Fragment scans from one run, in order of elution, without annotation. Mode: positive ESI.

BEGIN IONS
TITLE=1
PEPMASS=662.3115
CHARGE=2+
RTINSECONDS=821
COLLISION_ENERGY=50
792.9875 24
685.8753 24
284.3585 21
228.4323 100
228.4008 70
END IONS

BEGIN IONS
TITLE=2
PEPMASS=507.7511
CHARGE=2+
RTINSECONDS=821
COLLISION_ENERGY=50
228.4174 100
196.5573 6
183.7566 7
135.5318 6
107.9327 6
END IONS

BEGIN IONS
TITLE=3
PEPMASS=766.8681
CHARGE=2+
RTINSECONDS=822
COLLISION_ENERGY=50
1090.5162 21
987.6650 11
941.6827 12
381.9779 11
292.9402 11
228.4175 100
171.0773 17
END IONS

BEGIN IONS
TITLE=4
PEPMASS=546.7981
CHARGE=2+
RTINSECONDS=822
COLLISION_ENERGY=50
936.7839 16
556.8334 14
546.7985 33
393.4758 14
359.4322 14
347.5120 17
340.0346 16
316.0569 17
276.2903 14
228.4177 100
213.2610 18
127.0858 16
END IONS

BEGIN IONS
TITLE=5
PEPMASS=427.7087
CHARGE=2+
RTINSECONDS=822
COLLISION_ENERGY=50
611.2571 26
483.1953 38
228.4095 100
155.0445 16
END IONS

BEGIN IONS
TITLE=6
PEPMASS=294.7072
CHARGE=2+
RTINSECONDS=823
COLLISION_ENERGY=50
443.6483 7
358.6975 7
343.8457 8
324.3547 8
249.3150 7
228.4268 24
185.1643 10
177.6879 8
156.0194 7
138.0744 7
137.3717 7
129.1019 72
115.1940 8
86.0963 55
84.0806 87
72.0807 100
END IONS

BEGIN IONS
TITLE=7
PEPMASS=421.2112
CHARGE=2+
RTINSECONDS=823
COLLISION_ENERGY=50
672.2801 14
629.5112 15
294.9647 14
228.4320 100
228.3990 58
107.3432 15
END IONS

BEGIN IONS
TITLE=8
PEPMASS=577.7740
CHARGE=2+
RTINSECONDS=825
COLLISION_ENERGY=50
427.9383 27
286.1812 27
228.4146 100
187.6464 28
173.3135 28
173.1268 24
171.0773 47
END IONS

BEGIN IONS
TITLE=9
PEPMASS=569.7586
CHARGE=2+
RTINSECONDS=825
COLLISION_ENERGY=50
421.7771 23
228.4292 100
228.3982 33
161.6806 22
151.8947 25
122.9942 25
END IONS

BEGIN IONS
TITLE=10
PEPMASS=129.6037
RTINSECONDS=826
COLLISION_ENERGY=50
84.0806 100
84.0442 3
56.0494 3
END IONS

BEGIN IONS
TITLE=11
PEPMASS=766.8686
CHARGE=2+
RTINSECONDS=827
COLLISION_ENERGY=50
1090.5240 39
381.7962 27
377.7213 26
270.6403 23
228.4339 79
228.4017 100
191.5410 25
171.0779 24
END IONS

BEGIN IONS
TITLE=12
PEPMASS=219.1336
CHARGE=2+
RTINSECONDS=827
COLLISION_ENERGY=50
259.3718 11
228.4173 100
173.1300 12
132.1020 16
110.9797 13
105.3317 11
91.8433 13
86.0964 42
85.0839 19
84.0802 23
74.0601 47
72.0808 17
69.3184 11
62.6985 10
60.0444 36
56.0496 13
51.6439 13
END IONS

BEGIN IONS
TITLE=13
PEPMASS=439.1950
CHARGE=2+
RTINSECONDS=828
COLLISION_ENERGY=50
673.3268 42
616.5405 19
262.5203 16
228.4181 100
210.8141 18
132.0218 17
129.1021 20
124.2459 16
124.0395 78
108.5616 17
100.2023 17
END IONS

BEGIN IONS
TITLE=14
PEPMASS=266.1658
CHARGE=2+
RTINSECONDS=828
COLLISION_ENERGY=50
403.2319 7
274.6602 6
249.1336 8
228.4172 100
153.0885 6
112.0867 7
111.7454 6
110.0712 40
103.3969 6
100.8808 7
99.4478 7
84.0807 79
70.0650 14
END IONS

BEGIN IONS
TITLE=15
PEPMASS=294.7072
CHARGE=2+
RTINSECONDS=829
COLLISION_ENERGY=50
438.8648 3
415.2024 3
376.2555 6
350.7369 3
275.2102 3
230.1497 9
228.4346 8
228.4027 12
191.9912 3
185.1656 6
147.1132 6
130.0864 5
129.1021 62
86.0963 53
84.0806 71
84.0445 5
74.0599 7
72.0806 100
END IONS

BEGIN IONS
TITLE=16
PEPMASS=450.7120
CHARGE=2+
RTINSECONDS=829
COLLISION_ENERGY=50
232.5314 23
228.4192 100
187.1087 25
155.0831 24
127.0859 28
END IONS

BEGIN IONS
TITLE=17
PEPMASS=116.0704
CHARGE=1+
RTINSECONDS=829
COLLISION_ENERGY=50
116.0705 20
70.0650 100
END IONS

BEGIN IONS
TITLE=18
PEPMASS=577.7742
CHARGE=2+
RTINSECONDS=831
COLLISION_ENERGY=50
959.7303 8
936.7764 12
386.0601 8
250.2187 9
228.4395 14
228.4090 100
END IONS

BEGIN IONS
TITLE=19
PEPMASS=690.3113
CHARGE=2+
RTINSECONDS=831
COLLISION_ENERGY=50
1273.2250 34
895.4293 27
628.2740 31
454.2235 57
382.7048 25
258.3015 28
228.4278 65
187.1080 100
171.0758 41
END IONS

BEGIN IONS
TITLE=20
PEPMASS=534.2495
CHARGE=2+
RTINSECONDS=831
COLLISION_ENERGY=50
580.1422 9
245.7392 9
228.4394 19
228.4087 100
155.0815 8
128.3047 10
END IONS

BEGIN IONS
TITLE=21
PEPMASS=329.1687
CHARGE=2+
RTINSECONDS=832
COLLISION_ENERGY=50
254.7007 19
228.4141 53
144.4737 19
129.1024 23
91.2251 19
84.0808 21
84.0440 100
70.0650 26
69.9230 18
END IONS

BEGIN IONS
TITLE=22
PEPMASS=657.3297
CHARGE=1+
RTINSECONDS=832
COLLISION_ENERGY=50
657.3281 44
261.9779 30
106.0779 29
84.0807 74
70.0650 100
END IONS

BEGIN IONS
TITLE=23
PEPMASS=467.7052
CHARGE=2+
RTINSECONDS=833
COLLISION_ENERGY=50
730.3472 44
276.7322 25
265.8692 22
252.0983 25
228.4351 45
228.4043 79
151.1095 28
149.3234 28
124.0394 100
98.0866 26
END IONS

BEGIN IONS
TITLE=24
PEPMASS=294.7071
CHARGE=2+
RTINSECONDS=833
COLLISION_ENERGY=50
239.1060 13
228.4182 35
135.6224 12
135.2634 15
129.1025 51
90.1591 13
86.0962 78
84.0807 79
72.0807 100
END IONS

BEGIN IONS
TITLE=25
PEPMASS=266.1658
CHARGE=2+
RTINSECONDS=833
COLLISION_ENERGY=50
404.8069 13
228.4168 100
187.9590 12
110.0710 73
98.8446 14
84.0806 95
80.4456 14
61.6255 13
END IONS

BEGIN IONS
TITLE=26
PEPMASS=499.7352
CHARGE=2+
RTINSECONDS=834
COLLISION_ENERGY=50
276.1687 83
253.8405 64
228.4318 98
228.4064 100
213.2749 80
144.9816 67
END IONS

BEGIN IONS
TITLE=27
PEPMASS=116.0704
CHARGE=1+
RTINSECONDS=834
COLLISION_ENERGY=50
116.0704 20
70.0650 100
END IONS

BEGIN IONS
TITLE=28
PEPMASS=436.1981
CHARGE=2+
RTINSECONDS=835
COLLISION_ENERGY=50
654.6808 16
508.0644 17
308.8320 15
269.0670 16
228.4172 100
142.3971 14
116.4310 17
END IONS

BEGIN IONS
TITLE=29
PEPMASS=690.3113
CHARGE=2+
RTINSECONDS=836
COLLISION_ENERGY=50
926.4048 27
816.3925 18
798.3411 45
756.3260 22
728.3322 26
628.2730 43
624.2980 18
454.2298 49
448.2017 25
357.1774 36
255.1078 17
228.4185 100
216.3053 14
187.1073 94
173.9635 14
171.0766 42
143.5394 16
143.0822 24
END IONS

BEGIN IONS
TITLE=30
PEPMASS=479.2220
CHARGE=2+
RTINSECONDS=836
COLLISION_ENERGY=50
657.2867 8
265.3387 6
242.4336 6
228.4243 100
228.3941 11
113.8986 6
END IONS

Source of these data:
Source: Escherichia coli
Instrument: Thermo Orbitrap Exploris 240
Strain: clinical isolate
Time: 4 h
Material: culture supernatant
Dose: 4x MIC
Dataset: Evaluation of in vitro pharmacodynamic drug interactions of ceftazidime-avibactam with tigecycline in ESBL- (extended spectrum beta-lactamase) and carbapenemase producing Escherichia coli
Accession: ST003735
